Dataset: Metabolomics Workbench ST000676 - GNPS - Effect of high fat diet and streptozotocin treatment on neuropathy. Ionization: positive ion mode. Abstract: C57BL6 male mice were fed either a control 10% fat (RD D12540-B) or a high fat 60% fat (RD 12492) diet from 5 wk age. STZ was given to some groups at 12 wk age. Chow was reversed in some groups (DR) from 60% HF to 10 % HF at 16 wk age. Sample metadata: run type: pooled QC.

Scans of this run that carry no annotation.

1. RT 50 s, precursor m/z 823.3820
409.172 277
437.192 999
453.162 43
455.169 71
823.380 689

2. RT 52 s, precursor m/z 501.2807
59.061 543
59.069 126
86.071 225
88.109 77
102.129 125
103.128 63
104.112 63
119.084 880
132.134 320
133.076 214
165.073 159
279.121 103
295.118 177
415.211 999
440.116 173
484.232 317
484.243 91
499.704 92

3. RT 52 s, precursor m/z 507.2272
111.090 45
300.280 75
331.127 147
331.151 50
377.083 43
387.192 96
395.102 210
433.151 125
451.167 999

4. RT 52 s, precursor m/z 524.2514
331.131 99
377.092 45
387.191 70
395.100 172
433.153 84
451.166 999
507.227 77
524.256 220

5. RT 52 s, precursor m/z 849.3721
415.208 56
416.214 124
417.216 122
418.224 58
434.251 61
435.160 999
437.196 253
453.173 118
849.381 408

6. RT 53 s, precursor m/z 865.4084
437.193 275
451.153 344
451.205 999
453.167 677
467.183 42
865.419 537

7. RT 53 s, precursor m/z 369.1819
83.048 75
175.016 65
227.042 41
257.056 155
313.120 999
369.184 726

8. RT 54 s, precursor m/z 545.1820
88.111 42
489.122 999
545.182 843

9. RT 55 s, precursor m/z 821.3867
407.181 789
437.194 999
453.166 221
821.384 704

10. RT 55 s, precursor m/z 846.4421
119.085 80
281.138 84
415.212 999
432.239 377
846.444 283

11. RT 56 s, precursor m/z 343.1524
105.034 242
163.074 999
302.146 103

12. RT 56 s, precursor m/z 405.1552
133.065 129
134.066 51
175.015 119
187.109 83
253.120 79
293.038 178
331.131 45
332.138 101
337.171 93
349.098 999
388.178 166
388.201 173

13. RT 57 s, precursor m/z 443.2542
59.062 204
119.086 45
135.075 9
147.118 34
398.215 29
443.252 999

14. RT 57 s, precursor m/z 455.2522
59.063 195
283.280 10
395.234 8
455.254 999

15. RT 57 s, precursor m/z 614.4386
230.248 999
274.267 41

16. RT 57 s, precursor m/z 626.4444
230.246 999
626.438 540

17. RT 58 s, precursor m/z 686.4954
230.247 999
272.257 42
318.296 61
407.181 72
408.185 57
686.499 949

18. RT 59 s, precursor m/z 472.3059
74.098 166
88.077 57
88.113 999
89.114 43
133.065 70
133.080 52
153.086 187
274.288 50
303.160 397
321.167 54
329.201 165
437.230 63
455.223 403
455.344 290

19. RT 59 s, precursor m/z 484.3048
88.077 23
88.113 372
89.062 26
133.083 32
177.110 35
283.172 18
327.200 122
449.344 40
467.361 165
484.304 999

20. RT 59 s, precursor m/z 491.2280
59.064 118
280.119 17
372.239 59
396.187 27
489.676 30
491.230 999

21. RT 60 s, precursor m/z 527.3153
71.060 55
71.066 41
112.090 18
230.245 34
397.094 33
447.283 24
453.188 36
467.163 48
471.135 278
527.309 999

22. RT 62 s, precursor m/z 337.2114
59.062 180
119.086 47
130.076 15
131.080 35
133.066 212
142.073 14
144.092 22
157.095 16
159.118 65
161.131 10
169.103 10
187.111 109
207.108 15
216.942 15
294.949 9
319.236 23
319.243 9
337.213 999

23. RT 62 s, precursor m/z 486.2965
59.064 47
71.063 18
88.115 245
102.132 49
169.091 55
173.131 80
185.080 25
283.173 41
329.212 121
335.198 33
451.252 39
469.186 40
469.258 359
469.284 40
469.358 53
486.298 999

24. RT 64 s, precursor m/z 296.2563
149.022 982
205.085 163
279.158 236
296.256 999

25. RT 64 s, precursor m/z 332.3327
91.055 38
92.057 20
117.067 24
119.085 208
149.022 22
149.060 50
150.028 38
151.027 27
207.034 13
212.238 106
223.064 15
270.242 18
274.271 13
315.115 15
315.149 71
315.245 27
315.279 16
332.331 999

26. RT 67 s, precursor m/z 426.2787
88.113 277
119.084 46
133.062 180
159.118 145
160.119 172
170.102 41
187.113 115
188.116 215
234.114 63
285.240 200
285.251 95
366.161 38
380.230 39
391.279 66
391.315 89
409.302 128
409.314 47
426.277 999

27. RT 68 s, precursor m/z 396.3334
89.061 102
133.085 136
177.109 54
229.218 41
239.151 483
282.261 41
379.305 999

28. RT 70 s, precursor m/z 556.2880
228.137 106
257.138 422
272.256 52
273.130 162
336.153 43
369.156 74
371.231 74
380.145 243
396.144 62
397.132 63
397.156 91
398.161 218
414.151 58
415.272 73
496.176 215
522.284 229
539.427 51
556.284 999

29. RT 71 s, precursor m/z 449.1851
83.050 22
117.010 96
147.021 80
149.035 16
159.019 15
165.030 24
179.046 15
213.006 25
243.018 308
353.187 20
361.098 47
371.198 16
387.149 14
417.156 145
449.185 999

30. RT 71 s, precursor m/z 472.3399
85.029 13
119.085 86
133.065 10
397.205 13
455.244 242
472.344 999

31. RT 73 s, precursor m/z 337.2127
59.062 999
133.064 125
159.120 83
187.118 56
273.127 72
279.096 97
337.213 922

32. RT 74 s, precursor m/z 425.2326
85.030 226
99.045 76
133.065 999
135.080 200
141.089 188
144.102 46
151.076 63
157.102 80
159.114 212
169.103 99
177.129 115
187.112 196
233.116 268
249.111 143
275.155 84
291.159 903
337.169 46
425.238 876

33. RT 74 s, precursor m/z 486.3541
88.112 307
173.136 15
399.239 27
399.258 38
469.250 53
469.365 17
486.356 999

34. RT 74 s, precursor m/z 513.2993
59.063 82
71.063 38
328.298 15
379.161 21
453.184 23
454.236 82
471.167 35
472.167 250
472.187 113
495.107 24
513.298 999

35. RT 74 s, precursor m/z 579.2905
301.139 999
395.105 55
396.106 48
451.171 62
452.171 166
519.234 85
562.269 108
562.293 135
579.297 549

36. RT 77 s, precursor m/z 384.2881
88.112 999
133.063 189
134.069 91
159.115 113
167.144 65
187.107 107
189.126 46
231.105 136
232.108 75
233.119 205
249.127 71
250.115 168
302.142 375
343.146 124
349.272 84
349.302 188
367.272 86
367.318 86

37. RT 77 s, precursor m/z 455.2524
59.063 205
83.048 9
89.063 11
119.085 166
133.061 53
133.071 41
177.109 22
187.093 10
279.126 30
283.175 28
283.183 30
284.177 40
321.166 13
327.113 17
438.348 87
453.730 20
455.249 999

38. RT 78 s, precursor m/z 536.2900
88.112 456
184.077 23
393.094 41
449.184 141
519.219 45
519.246 46
536.289 999

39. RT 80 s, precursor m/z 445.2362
59.063 122
59.070 16
119.084 45
151.090 38
356.929 39
362.935 78
410.282 21
428.205 64
428.233 149
445.236 999

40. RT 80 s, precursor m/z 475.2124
59.062 275
119.086 22
120.083 24
161.128 13
317.101 18
416.221 21
434.123 18
434.141 21
440.247 14
458.271 88
475.212 999

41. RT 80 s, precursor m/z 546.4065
89.060 21
133.087 30
184.071 206
186.077 26
207.999 37
221.152 22
247.201 32
291.236 41
335.253 21
335.276 28
403.239 85
459.254 57
485.208 53
528.319 26
528.348 26
529.372 402
544.654 41
546.399 999

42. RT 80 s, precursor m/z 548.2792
59.063 19
102.125 18
105.068 19
184.069 24
195.010 13
243.020 42
270.221 35
404.246 14
407.242 24
407.266 14
419.041 44
449.185 110
466.254 15
475.109 36
505.236 246
531.190 146
531.373 76
548.280 999

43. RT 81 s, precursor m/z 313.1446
91.055 599
149.025 999
205.087 287
239.067 61
239.073 42
295.273 47
313.149 364

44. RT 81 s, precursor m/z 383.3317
59.064 12
81.068 17
105.068 17
119.086 23
133.065 90
144.090 20
159.111 12
161.126 12
163.161 18
231.101 50
233.112 39
247.237 17
249.111 91
253.220 11
301.139 277
339.003 22
365.317 40
383.332 999

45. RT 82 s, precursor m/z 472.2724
119.086 287
279.128 90
321.166 68
375.106 151
431.178 475
455.243 999

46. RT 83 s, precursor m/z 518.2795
88.079 32
88.114 715
104.110 35
135.086 40
146.982 62
146.996 31
159.063 75
313.271 287
381.309 81
415.202 52
415.223 156
459.242 573
518.275 999

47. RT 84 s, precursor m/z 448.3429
223.052 79
279.112 45
319.048 61
335.177 51
375.113 161
431.174 999
448.341 580

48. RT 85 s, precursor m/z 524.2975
199.113 29
265.248 42
339.292 659
352.289 35
419.246 63
451.155 30
463.207 26
481.242 126
506.285 145
524.293 999

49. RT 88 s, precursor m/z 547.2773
59.062 64
89.063 19
113.095 20
119.085 30
121.064 13
165.090 14
177.115 13
184.072 109
185.078 23
291.244 16
292.235 23
383.141 16
403.243 17
404.246 17
529.369 61
530.376 139
545.550 29
547.277 999

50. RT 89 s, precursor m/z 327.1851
98.984 106
174.987 41
251.000 47
267.162 999
268.160 56
309.275 68
327.187 277

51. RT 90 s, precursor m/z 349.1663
267.165 999
289.153 246
308.188 187
313.344 46
332.273 42
349.171 855

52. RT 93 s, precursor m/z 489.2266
59.062 72
105.070 105
119.045 38
119.084 101
135.079 23
249.104 21
357.302 50
369.174 83
383.153 64
392.351 9
409.370 18
415.215 85
416.217 198
429.252 9
431.218 18
472.278 212
489.229 999

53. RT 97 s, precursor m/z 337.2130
59.063 999
279.090 48
337.214 701

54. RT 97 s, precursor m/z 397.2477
59.063 417
83.086 22
107.083 101
119.083 20
119.092 40
133.063 105
133.082 42
135.079 184
149.095 59
177.111 49
263.125 59
277.203 81
334.305 44
397.247 999

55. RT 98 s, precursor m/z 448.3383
89.063 23
133.084 42
161.095 23
221.143 21
340.210 99
348.718 118
349.214 18
375.115 18
389.268 370
413.286 34
431.168 39
431.209 434
439.826 30
448.338 999

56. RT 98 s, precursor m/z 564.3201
88.113 174
119.087 81
133.064 28
279.117 36
413.192 47
413.207 75
435.163 56
477.222 17
491.143 62
547.215 11
547.262 277
547.295 15
547.349 36
564.321 999

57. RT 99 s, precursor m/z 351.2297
133.068 60
173.136 19
175.062 39
184.141 10
201.127 226
293.180 76
351.227 999

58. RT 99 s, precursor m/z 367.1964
88.112 185
89.115 49
139.008 9
149.024 13
151.004 13
204.057 8
231.069 8
279.165 9
322.311 16
349.159 10
350.287 10
367.195 999

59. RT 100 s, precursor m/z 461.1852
147.113 40
177.096 27
223.053 89
244.999 56
271.203 33
279.107 25
281.174 64
321.030 60
335.182 30
377.086 118
401.157 56
405.125 185
405.151 77
416.208 31
416.235 27
433.154 252
433.178 59
461.186 999

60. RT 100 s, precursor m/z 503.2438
59.064 101
88.114 19
105.069 53
119.084 70
165.017 26
339.289 19
340.292 63
362.277 31
369.162 29
383.183 29
397.172 24
406.358 41
460.245 83
460.266 43
486.292 65
486.312 47
486.364 27
503.245 999

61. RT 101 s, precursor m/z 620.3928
88.114 107
104.106 44
184.073 12
445.190 29
445.216 19
457.193 39
504.267 81
533.372 10
544.326 21
560.266 86
560.306 171
620.387 999

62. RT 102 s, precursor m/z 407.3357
89.062 204
129.109 614
133.083 415
239.150 716
239.164 890
281.096 362
301.144 999

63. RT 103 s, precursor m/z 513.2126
89.061 45
133.086 79
250.983 111
327.202 193
328.206 209
457.152 999
496.391 114
513.213 598

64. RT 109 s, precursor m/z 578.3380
88.112 217
229.012 11
235.145 10
282.280 154
300.288 128
435.172 67
457.200 119
475.198 12
491.243 40
518.258 90
578.336 999

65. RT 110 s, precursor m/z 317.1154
119.085 15
197.131 20
256.956 107
258.248 23
281.171 6
282.246 6
300.192 12
300.259 39
317.116 999

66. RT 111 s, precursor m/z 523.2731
59.062 122
86.098 30
104.107 103
105.109 37
124.998 26
184.073 534
185.074 133
340.294 36
505.350 273
521.681 35
523.268 999

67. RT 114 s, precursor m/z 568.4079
184.073 113
492.344 45
510.356 999
568.408 159

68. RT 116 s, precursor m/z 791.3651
301.139 59
436.173 71
457.152 999
513.216 919
606.553 113
791.365 655

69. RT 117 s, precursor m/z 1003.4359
457.151 336
513.213 385
1000.214 17
1003.435 999

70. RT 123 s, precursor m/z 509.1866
205.040 23
223.052 131
241.062 17
271.206 20
279.115 18
321.029 38
335.180 20
367.284 79
368.288 397
379.089 22
379.109 21
380.100 58
397.061 70
436.164 43
453.123 322
491.221 24
492.227 153
509.186 999

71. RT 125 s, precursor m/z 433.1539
147.019 15
147.115 33
215.143 33
223.052 40
244.999 52
271.212 32
279.115 42
321.029 125
335.179 70
377.091 252
416.215 31
433.154 999

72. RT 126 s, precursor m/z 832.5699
282.287 67
283.288 60
284.286 85
284.302 37
302.262 31
302.300 232
502.263 36
532.275 28
553.259 474
554.220 28
554.265 622
591.350 29
832.575 999

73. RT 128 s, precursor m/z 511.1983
104.107 46
105.112 11
184.072 275
185.075 63
328.292 12
455.138 276
492.350 15
493.345 132
511.198 999

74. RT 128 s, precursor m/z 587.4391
99.094 301
525.245 804
526.187 181
531.125 999
